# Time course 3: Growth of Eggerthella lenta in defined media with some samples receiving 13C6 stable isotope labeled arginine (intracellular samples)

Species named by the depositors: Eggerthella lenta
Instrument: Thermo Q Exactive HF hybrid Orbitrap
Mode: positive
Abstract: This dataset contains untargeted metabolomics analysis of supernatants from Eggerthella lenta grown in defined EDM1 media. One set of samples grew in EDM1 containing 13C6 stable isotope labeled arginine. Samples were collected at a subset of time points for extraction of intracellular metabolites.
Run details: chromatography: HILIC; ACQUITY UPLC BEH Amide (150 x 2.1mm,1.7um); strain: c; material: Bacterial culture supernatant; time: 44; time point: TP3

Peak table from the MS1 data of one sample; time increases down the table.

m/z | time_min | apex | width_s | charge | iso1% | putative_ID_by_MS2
114.091 | 1.04 | 3.2e6 | 2 | - | - |
157.134 | 1.04 | 2.2e6 | 2 | - | - |
144.138 | 1.04 | 2.1e6 | 2 | - | - |
186.197 | 1.04 | 2.0e6 | 2 | - | - |
182.165 | 1.04 | 1.7e6 | 2 | - | - |
159.149 | 1.04 | 1.4e6 | 2 | - | - |
141.959 | 1.05 | 9.9e7 | 6 | 1 | 3 |
287.889 | 1.05 | 2.5e7 | 6 | 1 | 7 |
97.969 | 1.05 | 2.3e7 | 7 | 1 | 2 |
103.956 | 1.05 | 1.4e7 | 4 | - | - |
526.432 | 1.05 | 7.5e6 | 2 | 1 | 27 |
139.963 | 1.05 | 5.9e6 | 16 | - | - |
105.954 | 1.05 | 5.5e6 | 4 | - | - |
121.966 | 1.05 | 4.4e6 | 4 | - | - |
512.416 | 1.05 | 4.0e6 | 2 | - | - |
285.894 | 1.05 | 2.9e6 | 6 | - | - |
140.962 | 1.05 | 2.7e6 | 14 | - | - |
100.076 | 1.05 | 2.4e6 | 2 | - | - |
123.964 | 1.05 | 2.1e6 | 4 | - | - |
142.959 | 1.05 | 2.0e6 | 16 | - | - |
433.819 | 1.05 | 1.8e6 | 6 | - | - |
131.962 | 1.05 | 1.8e6 | 4 | - | - |
540.447 | 1.05 | 1.7e6 | 2 | - | - |
392.793 | 1.05 | 1.6e6 | 4 | 1 | 10 |
468.390 | 1.05 | 1.6e6 | 2 | - | - |
318.792 | 1.05 | 1.5e6 | 4 | - | - |
147.984 | 1.05 | 1.5e6 | 5 | - | - |
558.422 | 1.05 | 1.4e6 | 2 | - | - |
117.139 | 1.05 | 1.4e6 | 2 | - | - |
482.406 | 1.05 | 1.4e6 | 3 | - | - |
359.819 | 1.05 | 1.4e6 | 4 | - | - |
145.955 | 1.05 | 1.3e6 | 7 | - | - |
286.892 | 1.05 | 1.3e6 | 4 | - | - |
95.973 | 1.05 | 1.3e6 | 7 | - | - |
252.217 | 1.05 | 1.3e6 | 2 | - | - |
264.873 | 1.05 | 1.1e6 | 5 | - | - |
98.961 | 1.05 | 1.1e6 | 6 | - | - |
538.723 | 1.05 | 1.0e6 | 4 | - | - |
364.798 | 1.05 | 9.9e5 | 4 | - | - |
100.932 | 1.05 | 9.7e5 | 7 | - | - |
291.885 | 1.05 | 7.4e5 | 6 | - | - |
616.464 | 1.05 | 7.1e5 | 2 | - | - |
133.960 | 1.05 | 6.9e5 | 4 | - | - |
144.982 | 1.06 | 7.6e7 | 5 | 1 | 4 |
460.270 | 1.06 | 6.2e7 | 3 | 1 | 29 |
415.212 | 1.06 | 1.6e7 | 3 | 1 | 25 |
159.969 | 1.06 | 1.0e7 | 49 | - | - |
570.458 | 1.06 | 4.8e6 | 2 | 1 | 36 |
123.080 | 1.06 | 2.4e6 | 2 | - | - |
488.301 | 1.06 | 2.1e6 | 2 | - | - |
119.086 | 1.06 | 1.9e6 | 3 | - | - |
163.133 | 1.06 | 1.9e6 | 10 | 1 | 8 |
150.091 | 1.06 | 1.2e6 | 2 | - | - |
500.380 | 1.06 | 9.3e5 | 3 | - | - |
281.138 | 1.06 | 7.2e5 | 2 | - | - |
432.239 | 1.07 | 4.1e7 | 3 | 1 | 26 |
228.196 | 1.07 | 3.4e7 | 3 | 1 | 14 |
273.254 | 1.07 | 8.5e6 | 3 | 1 | 15 |
199.133 | 1.07 | 6.8e6 | 3 | - | - |
614.484 | 1.07 | 5.3e6 | 2 | 1 | 34 |
556.442 | 1.07 | 3.5e6 | 3 | - | - |
121.101 | 1.07 | 2.1e6 | 3 | - | - |
628.500 | 1.07 | 1.8e6 | 2 | - | - |
181.123 | 1.07 | 1.4e6 | 3 | - | - |
101.060 | 1.07 | 1.2e6 | 3 | - | - |
211.170 | 1.07 | 8.2e5 | 2 | - | - |
193.159 | 1.07 | 7.0e5 | 2 | - | - |
279.094 | 1.08 | 1.7e7 | 2 | 1 | 19 |
404.207 | 1.08 | 4.3e6 | 2 | - | - |
600.469 | 1.08 | 2.5e6 | 2 | - | - |
387.180 | 1.08 | 2.4e6 | 2 | - | - |
442.338 | 1.08 | 1.5e6 | 2 | - | - |
219.187 | 1.09 | 5.7e7 | 3 | 1 | 13 | Tributylphosphine oxide, C12H27OP [M+H]+
214.180 | 1.09 | 7.8e6 | 2 | 1 | 13 |
658.511 | 1.09 | 3.8e6 | 2 | 1 | 35 |
384.296 | 1.09 | 3.0e6 | 2 | - | - |
644.495 | 1.09 | 2.3e6 | 2 | - | - |
259.238 | 1.09 | 1.9e6 | 2 | - | - |
72.937 | 1.09 | 1.7e6 | 16 | - | - |
292.276 | 1.09 | 1.1e6 | 2 | - | - |
171.149 | 1.09 | 9.2e5 | 337 | - | - |
326.254 | 1.10 | 2.2e6 | 2 | - | - |
702.537 | 1.10 | 2.0e6 | 2 | 1 | 37 |
214.080 | 1.10 | 1.7e6 | 7 | - | - |
200.164 | 1.10 | 1.6e6 | 3 | - | - |
688.522 | 1.10 | 1.1e6 | 2 | - | - |
678.473 | 1.10 | 8.2e5 | 3 | 2 | 69 |
251.186 | 1.11 | 1.9e7 | 2 | 1 | 13 |
341.280 | 1.11 | 7.0e6 | 2 | 1 | 18 | CUDA (internal standard), C19H36N2O3 [M+H]+
309.227 | 1.11 | 4.3e6 | 2 | - | - |
448.338 | 1.11 | 1.7e6 | 2 | 2 | 57 |
766.524 | 1.11 | 1.6e6 | 2 | 2 | 95 |
788.538 | 1.11 | 1.6e6 | 2 | 2 | 98 |
296.244 | 1.11 | 1.6e6 | 2 | - | - |
744.512 | 1.11 | 1.5e6 | 2 | 2 | 76 |
722.499 | 1.11 | 1.5e6 | 2 | 2 | 86 |
780.540 | 1.11 | 1.4e6 | 2 | 2 | 67 |
700.485 | 1.11 | 1.3e6 | 2 | 2 | 73 |
426.324 | 1.11 | 1.2e6 | 2 | - | - |
746.563 | 1.11 | 1.2e6 | 2 | - | - |
470.351 | 1.11 | 1.2e6 | 2 | 2 | 45 |
802.554 | 1.11 | 1.2e6 | 2 | 2 | 78 |
441.330 | 1.11 | 1.1e6 | 2 | 2 | 43 |
758.527 | 1.11 | 1.1e6 | 2 | 2 | 85 |
832.564 | 1.11 | 9.8e5 | 2 | 2 | 78 |
736.514 | 1.11 | 9.4e5 | 2 | 2 | 73 |
824.567 | 1.11 | 9.0e5 | 2 | 2 | 80 |
463.343 | 1.11 | 7.2e5 | 2 | - | - |
419.317 | 1.11 | 7.1e5 | 2 | - | - |
233.167 | 1.11 | 7.0e5 | 2 | - | - |
437.374 | 1.11 | 7.0e5 | 2 | - | - |
492.364 | 1.11 | 7.0e5 | 2 | - | - |
256.300 | 1.12 | 7.8e7 | 2 | 1 | 18 |
182.985 | 1.12 | 5.6e7 | 47 | 1 | 4 |
298.347 | 1.12 | 2.2e7 | 2 | 1 | 20 |
304.300 | 1.12 | 1.4e7 | 2 | 1 | 23 |
270.316 | 1.12 | 1.3e7 | 2 | 1 | 18 |
332.331 | 1.12 | 1.2e7 | 2 | 1 | 25 |
235.191 | 1.12 | 1.0e7 | 2 | 1 | 11 |
113.964 | 1.12 | 8.3e6 | 7 | 1 | 3 |
172.133 | 1.12 | 8.1e6 | 2 | 1 | 10 |
326.378 | 1.12 | 7.6e6 | 2 | 1 | 25 |
244.191 | 1.12 | 7.3e6 | 2 | 1 | 14 |
98.512 | 1.12 | 7.0e6 | 3 | - | - |
194.118 | 1.12 | 5.7e6 | 2 | 1 | 10 |
226.180 | 1.12 | 4.9e6 | 2 | 1 | 15 |
193.144 | 1.12 | 4.1e6 | 2 | 1 | 10 |
180.990 | 1.12 | 3.3e6 | 39 | 1 | 5 |
216.196 | 1.12 | 2.9e6 | 2 | - | - |
178.108 | 1.12 | 2.6e6 | 2 | - | - |
116.071 | 1.12 | 2.6e6 | 3 | - | - |
110.020 | 1.12 | 2.4e6 | 3 | - | - |
360.363 | 1.12 | 2.2e6 | 2 | - | - |
284.332 | 1.12 | 2.2e6 | 2 | - | - |
102.091 | 1.12 | 1.8e6 | 2 | - | - |
109.101 | 1.12 | 1.8e6 | 2 | - | - |
217.191 | 1.12 | 1.6e6 | 2 | - | - |
810.551 | 1.12 | 1.4e6 | 2 | 2 | 91 |
238.202 | 1.12 | 1.3e6 | 2 | - | - |
403.135 | 1.12 | 1.3e6 | 2 | - | - |
307.248 | 1.12 | 1.3e6 | 2 | - | - |
155.107 | 1.12 | 1.3e6 | 2 | - | - |
181.989 | 1.12 | 1.2e6 | 47 | - | - |
372.348 | 1.12 | 1.2e6 | 2 | - | - |
186.149 | 1.12 | 1.1e6 | 3 | - | - |
381.311 | 1.12 | 1.1e6 | 2 | - | - |
135.102 | 1.12 | 1.0e6 | 2 | - | - |
117.091 | 1.12 | 8.8e5 | 2 | - | - |
73.065 | 1.12 | 8.6e5 | 2 | - | - |
166.086 | 1.12 | 8.5e5 | 15 | - | - | C9H12NO2+
237.170 | 1.12 | 8.4e5 | 2 | - | - |
384.347 | 1.12 | 8.4e5 | 2 | - | - |
430.389 | 1.12 | 8.3e5 | 2 | - | - |
230.248 | 1.12 | 7.1e5 | 2 | - | - |
210.171 | 1.12 | 7.0e5 | 2 | - | - |
95.086 | 1.12 | 7.0e5 | 5 | - | - |
214.090 | 1.13 | 3.6e8 | 12 | 1 | 11 |
231.116 | 1.13 | 2.3e7 | 11 | 1 | 11 |
118.065 | 1.13 | 1.0e7 | 9 | 1 | 7 |
88.076 | 1.13 | 8.5e6 | 2 | - | - |
212.074 | 1.13 | 2.2e6 | 7 | 1 | 12 |
402.358 | 1.13 | 1.8e6 | 2 | - | - |
118.086 | 1.13 | 1.4e6 | 12 | - | - |
89.507 | 1.13 | 1.2e6 | 3 | - | - |
221.175 | 1.13 | 1.2e6 | 2 | - | - |
355.041 | 1.13 | 1.0e6 | 8 | - | - |
181.026 | 1.13 | 8.7e5 | 2 | - | - |
209.138 | 1.13 | 8.5e5 | 2 | - | - |
210.059 | 1.13 | 7.5e5 | 6 | - | - |
214.099 | 1.15 | 1.6e6 | 14 | 1 | 11 |
89.079 | 1.15 | 1.2e6 | 4 | - | - |
144.982 | 1.16 | 3.7e7 | 4 | - | - |
146.980 | 1.16 | 1.6e7 | 4 | - | - |
100.076 | 1.17 | 4.2e6 | 7 | 1 | 5 |
250.973 | 1.18 | 1.1e6 | 3 | - | - |
396.903 | 1.18 | 8.8e5 | 5 | 1 | 13 |
286.274 | 1.18 | 6.9e5 | 6 | 1 | 23 |
113.964 | 1.19 | 5.3e6 | 5 | - | - |
170.118 | 1.19 | 1.3e6 | 2 | - | - |
305.900 | 1.20 | 2.3e6 | 9 | 1 | 8 |
108.081 | 1.20 | 1.9e6 | 3 | - | - | C7H10N+
141.959 | 1.22 | 6.1e7 | 2 | - | - |
139.123 | 1.22 | 1.1e7 | 2 | 1 | 8 |
167.154 | 1.22 | 8.8e6 | 2 | 1 | 9 | C10H19N2+
210.197 | 1.22 | 6.0e6 | 2 | 1 | 14 |
111.092 | 1.22 | 2.6e6 | 2 | - | - |
141.139 | 1.22 | 2.3e6 | 2 | - | - |
113.107 | 1.22 | 2.1e6 | 2 | 1 | 8 |
185.165 | 1.22 | 1.6e6 | 2 | - | - |
182.165 | 1.22 | 1.1e6 | 2 | - | - |
157.134 | 1.22 | 1.0e6 | 2 | - | - |
169.170 | 1.22 | 1.0e6 | 2 | - | - |
193.170 | 1.22 | 9.9e5 | 3 | 1 | 13 |
152.144 | 1.22 | 9.0e5 | 4 | 1 | 9 |
150.128 | 1.22 | 8.8e5 | 2 | - | - |
70.065 | 1.22 | 8.2e5 | 5 | - | - |
96.081 | 1.22 | 7.6e5 | 2 | - | - |
195.186 | 1.22 | 7.1e5 | 7 | 1 | 14 |
238.228 | 1.22 | 7.0e5 | 3 | - | - |
328.916 | 1.23 | 6.9e6 | 9 | 1 | 11 |
